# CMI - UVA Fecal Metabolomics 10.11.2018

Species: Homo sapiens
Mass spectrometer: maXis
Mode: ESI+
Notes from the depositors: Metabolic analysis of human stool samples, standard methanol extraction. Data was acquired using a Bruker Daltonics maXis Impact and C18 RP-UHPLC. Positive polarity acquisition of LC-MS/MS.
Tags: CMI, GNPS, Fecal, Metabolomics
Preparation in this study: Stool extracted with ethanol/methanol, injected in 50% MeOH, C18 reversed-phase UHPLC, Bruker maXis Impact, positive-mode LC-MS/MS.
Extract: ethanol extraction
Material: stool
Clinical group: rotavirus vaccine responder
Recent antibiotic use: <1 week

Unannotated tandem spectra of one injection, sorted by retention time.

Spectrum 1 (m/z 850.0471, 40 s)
808.0033 [100]; 809.0075 [25]; 675.9816 [12]; 246.9232 [8]; 850.0366 [6]; 228.9135 [4]; 175.9943 [4]; 245.9355 [4]; 677.0018 [4]; 583.9747 [4]

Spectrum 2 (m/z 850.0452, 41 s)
808.0029 [100]; 675.9819 [19]; 809.0012 [15]; 227.9287 [9]; 850.0350 [9]; 245.9356 [8]; 246.9235 [7]; 319.9398 [7]; 543.9638 [6]; 563.9686 [6]

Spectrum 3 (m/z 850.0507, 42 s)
807.9968 [100]; 809.0093 [15]; 245.9377 [15]; 850.0593 [12]; 675.9871 [9]; 236.9692 [8]; 810.0048 [8]; 227.9273 [6]; 807.9252 [6]; 228.9127 [6]

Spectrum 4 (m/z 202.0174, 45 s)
159.9689 [100]; 118.9433 [90]; 136.9546 [46]; 97.9712 [38]; 141.9604 [35]; 100.9316 [32]; 84.9620 [23]; 75.9417 [22]; 161.0124 [22]; 137.9546 [19]

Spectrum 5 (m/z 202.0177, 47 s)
159.9718 [100]; 136.9533 [76]; 113.9630 [51]; 118.9441 [40]; 141.9583 [33]; 131.9743 [17]; 97.9660 [15]; 147.0026 [15]; 156.1413 [13]; 161.0182 [13]

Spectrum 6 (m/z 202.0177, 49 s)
159.9709 [100]; 97.9683 [56]; 118.9454 [51]; 136.9545 [47]; 113.9640 [46]; 84.9618 [32]; 141.9595 [32]; 113.9466 [26]; 156.9890 [19]; 131.9773 [19]

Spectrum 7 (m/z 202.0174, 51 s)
159.9696 [100]; 141.9577 [68]; 113.9639 [40]; 118.9447 [38]; 136.9539 [28]; 84.9598 [24]; 142.9777 [22]; 161.0127 [21]; 143.9595 [18]; 157.0784 [15]

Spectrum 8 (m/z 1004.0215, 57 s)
943.9947 [100]; 944.9931 [34]; 440.7562 [19]; 373.2800 [17]; 124.0075 [16]; 247.9357 [15]; 257.9471 [15]; 946.0015 [15]; 83.0267 [14]; 168.0752 [14]

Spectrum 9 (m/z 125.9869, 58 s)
84.9594 [100]; 102.9724 [47]; 91.0097 [21]; 85.0648 [15]; 110.0085 [15]; 82.0667 [14]; 84.9383 [14]; 81.0367 [12]; 110.9752 [9]

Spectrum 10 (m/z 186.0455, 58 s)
84.9597 [100]; 144.0008 [20]; 97.9698 [19]; 127.9791 [15]; 141.9589 [15]; 117.9709 [11]; 116.9711 [10]; 133.1018 [10]; 161.9679 [10]; 154.0229 [9]

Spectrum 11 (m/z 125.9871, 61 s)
84.9605 [100]; 115.0092 [38]; 88.9180 [19]; 108.0442 [16]; 95.0502 [16]; 106.9607 [15]; 90.9499 [15]; 88.9325 [12]; 78.9973 [10]; 106.9450 [9]

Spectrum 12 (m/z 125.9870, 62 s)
84.9604 [100]; 109.0650 [10]; 125.9876 [10]; 88.9302 [8]; 102.9746 [7]; 119.0131 [7]; 115.0328 [6]; 78.0154 [6]; 85.0220 [5]; 106.9444 [5]

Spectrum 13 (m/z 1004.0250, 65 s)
943.9937 [100]; 944.9932 [20]; 922.0051 [19]; 502.8986 [11]; 366.1518 [10]; 84.0817 [10]; 884.6377 [10]; 456.0371 [9]; 476.5034 [9]; 415.4917 [9]

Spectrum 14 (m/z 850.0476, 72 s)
808.0010 [100]; 809.0105 [22]; 675.9810 [13]; 850.0475 [9]; 543.9639 [8]; 226.9152 [7]; 359.9498 [6]; 431.9540 [6]; 563.9575 [5]; 245.9333 [5]

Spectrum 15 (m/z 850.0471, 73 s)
807.9995 [100]; 809.0008 [12]; 227.9247 [10]; 245.9409 [9]; 675.9883 [8]; 431.9521 [8]; 850.0381 [7]; 543.9674 [6]; 359.9586 [6]; 299.9262 [5]

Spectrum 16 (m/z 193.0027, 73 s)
84.9615 [100]; 165.0139 [62]; 135.0434 [51]; 174.9952 [47]; 183.0239 [47]; 146.9950 [43]; 100.9928 [34]; 106.9808 [28]; 134.9994 [27]; 138.0656 [27]

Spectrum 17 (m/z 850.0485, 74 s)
807.9981 [100]; 675.9798 [25]; 212.9176 [16]; 808.9903 [15]; 245.9411 [14]; 247.9346 [8]; 543.9713 [8]; 164.9595 [7]; 693.9988 [6]; 228.9121 [6]

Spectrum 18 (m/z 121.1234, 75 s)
103.0587 [100]; 93.0677 [73]; 97.9949 [69]; 77.0383 [65]; 103.9944 [35]

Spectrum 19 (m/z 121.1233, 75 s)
84.9610 [100]; 77.0409 [32]; 95.0798 [32]; 97.0307 [32]; 91.0415 [31]; 103.0528 [29]; 97.9937 [23]; 93.0558 [19]; 103.1144 [16]; 88.0239 [14]

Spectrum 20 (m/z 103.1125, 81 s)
84.9603 [100]

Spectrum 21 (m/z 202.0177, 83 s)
159.9684 [100]; 113.9641 [48]; 141.9597 [39]; 136.9548 [38]; 97.9689 [32]; 118.9475 [21]; 84.9600 [21]; 154.9666 [19]; 131.9774 [16]; 156.1412 [16]

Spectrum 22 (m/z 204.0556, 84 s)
84.9593 [100]; 125.9877 [26]; 163.0265 [17]; 181.0499 [17]; 177.0524 [15]; 123.0419 [13]; 126.0773 [13]; 168.0661 [13]; 176.9941 [13]; 145.0162 [12]

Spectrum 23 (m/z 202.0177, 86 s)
159.9711 [100]; 141.9603 [74]; 118.9432 [52]; 97.9688 [42]; 113.9643 [41]; 156.1441 [38]; 84.9616 [30]; 100.9332 [27]; 88.9317 [23]; 136.9562 [23]

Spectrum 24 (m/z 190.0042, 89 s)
84.9599 [100]; 162.9706 [37]; 102.9715 [30]; 143.9986 [20]; 167.0598 [16]; 116.9639 [15]; 112.9707 [13]; 144.0381 [13]; 136.9522 [12]; 97.9315 [12]

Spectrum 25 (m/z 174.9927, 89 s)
84.9595 [100]; 128.9898 [31]; 100.9950 [29]; 114.9727 [22]; 165.0129 [22]; 92.9003 [20]; 88.9536 [18]; 149.0185 [17]; 89.9386 [17]; 119.0008 [16]

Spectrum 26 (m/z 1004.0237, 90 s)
943.9852 [100]; 945.0001 [41]; 84.0806 [18]; 944.2584 [11]; 725.8564 [9]; 83.9457 [8]; 921.9911 [8]; 321.9297 [7]; 361.0083 [7]; 729.8392 [7]

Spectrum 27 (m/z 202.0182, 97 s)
141.9607 [100]; 159.9709 [78]; 118.9431 [62]; 84.9603 [54]; 97.9701 [48]; 102.9707 [37]; 136.9530 [36]; 131.9763 [19]; 177.9814 [19]; 142.9841 [17]

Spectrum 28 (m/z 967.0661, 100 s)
922.0093 [100]; 923.0226 [26]; 175.9889 [22]; 247.9319 [20]; 677.9995 [12]; 229.9183 [11]; 603.6417 [11]; 443.9230 [8]; 435.4418 [7]; 463.8755 [7]

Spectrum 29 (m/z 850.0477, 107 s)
807.9949 [100]; 809.0021 [16]; 850.0555 [13]; 228.9097 [12]; 167.9386 [11]; 675.9878 [10]; 563.9574 [9]; 299.9268 [8]; 185.9557 [7]; 245.9401 [6]

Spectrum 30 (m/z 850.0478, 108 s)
808.0028 [100]; 245.9396 [17]; 227.9262 [14]; 675.9778 [12]; 543.9665 [8]; 809.0017 [7]; 246.9236 [7]; 431.9500 [7]; 228.9097 [6]; 563.9691 [5]

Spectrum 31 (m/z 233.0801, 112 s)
233.0830 [100]; 84.9595 [61]; 125.9844 [41]; 174.9947 [38]; 162.9713 [32]; 190.9709 [20]; 193.0014 [19]; 106.9250 [17]; 180.9812 [16]; 163.0319 [16]

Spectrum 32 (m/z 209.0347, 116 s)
84.9598 [100]; 149.0590 [61]; 163.0332 [25]; 190.9678 [25]; 88.9524 [22]; 154.0766 [21]; 167.0336 [21]; 106.0412 [20]; 85.9609 [16]; 183.1516 [16]

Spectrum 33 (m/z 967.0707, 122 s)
922.0123 [100]; 923.0037 [31]; 789.9754 [14]; 247.9312 [13]; 657.9645 [10]; 474.9751 [9]; 761.9712 [9]; 388.3875 [9]; 320.8675 [8]; 186.0721 [8]

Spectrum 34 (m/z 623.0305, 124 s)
623.0358 [100]; 246.9252 [99]; 393.9645 [80]; 331.9537 [67]; 413.9754 [64]; 540.0025 [64]; 245.9388 [54]; 247.9331 [43]; 269.9405 [41]; 225.9314 [41]

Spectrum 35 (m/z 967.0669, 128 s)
922.0103 [100]; 923.0251 [22]; 149.0458 [17]; 566.9456 [15]; 321.9245 [15]; 247.9384 [14]; 229.9193 [13]; 703.3807 [13]; 230.9179 [12]; 226.9966 [11]

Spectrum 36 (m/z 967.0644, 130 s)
922.0143 [100]; 923.0161 [28]; 466.9246 [16]; 245.9060 [14]; 245.9385 [13]; 728.9004 [13]; 769.8937 [12]; 115.0840 [10]; 420.9549 [10]; 247.9299 [10]

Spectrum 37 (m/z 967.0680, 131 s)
922.0090 [100]; 923.0168 [23]; 247.9334 [16]; 175.9861 [16]; 363.7888 [13]; 154.9967 [13]; 719.5594 [13]; 790.0190 [12]; 228.9167 [12]; 362.9248 [9]

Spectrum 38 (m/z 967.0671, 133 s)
922.0145 [100]; 923.0110 [33]; 789.9928 [13]; 395.4779 [12]; 921.8601 [12]; 319.9406 [11]; 433.0356 [11]; 337.0996 [9]; 330.8762 [8]; 574.8642 [8]

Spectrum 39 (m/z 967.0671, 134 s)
922.0067 [100]; 923.0204 [26]; 411.9411 [17]; 248.9259 [15]; 357.0762 [13]; 153.0084 [13]; 704.5135 [13]; 80.9487 [12]; 301.9204 [12]; 728.5532 [12]

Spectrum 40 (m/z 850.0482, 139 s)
807.9994 [100]; 850.0547 [19]; 809.0009 [15]; 810.0165 [8]; 675.9789 [8]; 237.9495 [8]; 245.9376 [8]; 175.9907 [7]; 411.9488 [6]; 182.9677 [6]

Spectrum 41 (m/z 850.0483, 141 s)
808.0004 [100]; 809.0007 [20]; 850.0433 [18]; 675.9853 [15]; 245.9385 [8]; 319.9328 [7]; 543.9591 [7]; 229.9251 [6]; 248.9233 [5]; 175.9881 [5]

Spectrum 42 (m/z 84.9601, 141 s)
84.9606 [100]; 84.0808 [27]; 84.0464 [6]

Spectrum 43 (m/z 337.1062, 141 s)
337.1111 [100]; 187.0143 [22]; 222.0269 [20]; 159.0173 [19]; 246.0290 [19]; 168.9303 [18]; 189.0006 [16]; 96.9364 [16]; 187.1268 [16]; 153.1054 [15]

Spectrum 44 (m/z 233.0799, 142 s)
233.0832 [100]; 84.9601 [81]; 125.9897 [57]; 211.0114 [42]; 193.0021 [40]; 143.9953 [39]; 183.0183 [32]; 174.9951 [26]; 162.9696 [23]; 180.9826 [22]

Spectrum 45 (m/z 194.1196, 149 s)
194.1205 [100]; 135.0437 [48]; 84.9600 [19]; 107.0487 [11]; 150.0691 [8]; 148.9778 [7]; 92.9491 [7]; 102.9680 [7]; 101.0249 [5]; 172.9923 [5]

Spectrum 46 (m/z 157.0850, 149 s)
157.0844 [100]; 126.1171 [15]; 120.9983 [12]; 86.0967 [10]; 148.0977 [9]; 98.9854 [9]; 132.0802 [9]; 103.0237 [8]; 83.0863 [8]; 132.9947 [8]

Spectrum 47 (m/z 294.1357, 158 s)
294.1387 [100]; 248.1314 [92]; 276.1236 [66]; 145.0743 [49]; 120.0812 [40]; 132.0821 [36]; 130.0656 [28]; 277.1237 [24]; 87.0297 [22]; 91.0565 [20]

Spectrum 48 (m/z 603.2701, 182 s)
415.1660 [100]; 245.0702 [53]; 263.0826 [43]; 227.0609 [42]; 416.1685 [25]; 209.0493 [14]; 171.0329 [9]; 264.0858 [6]; 153.0231 [5]; 433.1796 [5]

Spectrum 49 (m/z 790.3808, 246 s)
387.1809 [100]; 105.0708 [69]; 409.1633 [68]; 121.0653 [31]; 267.1237 [22]; 410.1637 [12]; 388.1868 [10]; 147.0657 [8]; 111.0451 [5]; 404.2059 [4]

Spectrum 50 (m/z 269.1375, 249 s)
269.1385 [100]; 137.0947 [14]; 143.0876 [14]; 92.0474 [13]; 155.0868 [12]; 175.0211 [12]; 209.1528 [12]; 152.0754 [12]; 95.0501 [12]; 123.1216 [12]

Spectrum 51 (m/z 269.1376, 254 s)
269.1400 [100]; 193.9230 [19]; 205.0842 [15]; 81.0723 [15]; 127.1126 [14]; 195.1017 [14]; 95.0856 [14]; 223.0186 [13]; 119.0497 [13]; 136.0733 [12]

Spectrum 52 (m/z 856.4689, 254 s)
856.4645 [100]; 286.1692 [20]; 698.3698 [18]; 854.4531 [12]; 101.0250 [12]; 699.3800 [11]; 280.1157 [8]; 584.3042 [7]; 129.0563 [7]; 680.3643 [6]

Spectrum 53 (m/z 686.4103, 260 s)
286.1661 [100]; 129.0555 [63]; 101.0244 [50]; 686.4150 [35]; 113.0600 [27]; 287.1690 [25]; 158.1205 [17]; 98.0954 [11]; 140.1068 [11]; 171.0649 [8]

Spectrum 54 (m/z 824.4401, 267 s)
824.4404 [100]; 566.3279 [29]; 724.4265 [24]; 725.4300 [10]; 423.2334 [8]; 405.2253 [8]; 129.0549 [7]; 244.1200 [6]; 245.1184 [5]; 666.3549 [5]

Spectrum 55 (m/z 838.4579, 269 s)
838.4547 [100]; 694.3766 [21]; 286.1659 [17]; 580.3082 [16]; 83.0507 [12]; 129.0534 [11]; 294.1290 [11]; 272.1494 [11]; 113.0610 [10]; 536.3157 [10]

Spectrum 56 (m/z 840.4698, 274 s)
840.4720 [100]; 838.4569 [71]; 286.1681 [15]; 272.1547 [14]; 280.1161 [9]; 101.0249 [7]; 309.1671 [7]; 682.3725 [6]; 129.0554 [6]; 298.1239 [6]

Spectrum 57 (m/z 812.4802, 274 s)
272.1516 [100]; 101.0250 [41]; 129.0555 [38]; 126.0921 [21]; 144.1012 [21]; 258.1329 [11]; 123.0811 [11]; 273.1478 [11]; 226.1022 [10]; 113.0600 [9]

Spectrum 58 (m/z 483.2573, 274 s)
483.2581 [100]; 253.1597 [16]; 81.0702 [15]; 123.1199 [15]; 187.1161 [13]; 309.9652 [13]; 89.0634 [13]; 481.3129 [13]; 433.3102 [12]; 143.0717 [12]

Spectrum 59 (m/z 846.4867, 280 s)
113.0612 [100]; 272.1517 [96]; 808.0003 [66]; 286.1680 [23]; 83.0496 [22]; 273.1541 [22]; 129.0556 [17]; 241.1066 [17]; 245.9384 [17]; 809.0071 [15]

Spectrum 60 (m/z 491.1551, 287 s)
334.0982 [100]; 105.0340 [15]; 149.0608 [15]; 335.1012 [8]; 160.9918 [6]; 179.0029 [5]; 197.0130 [5]; 475.1060 [3]; 215.0242 [3]
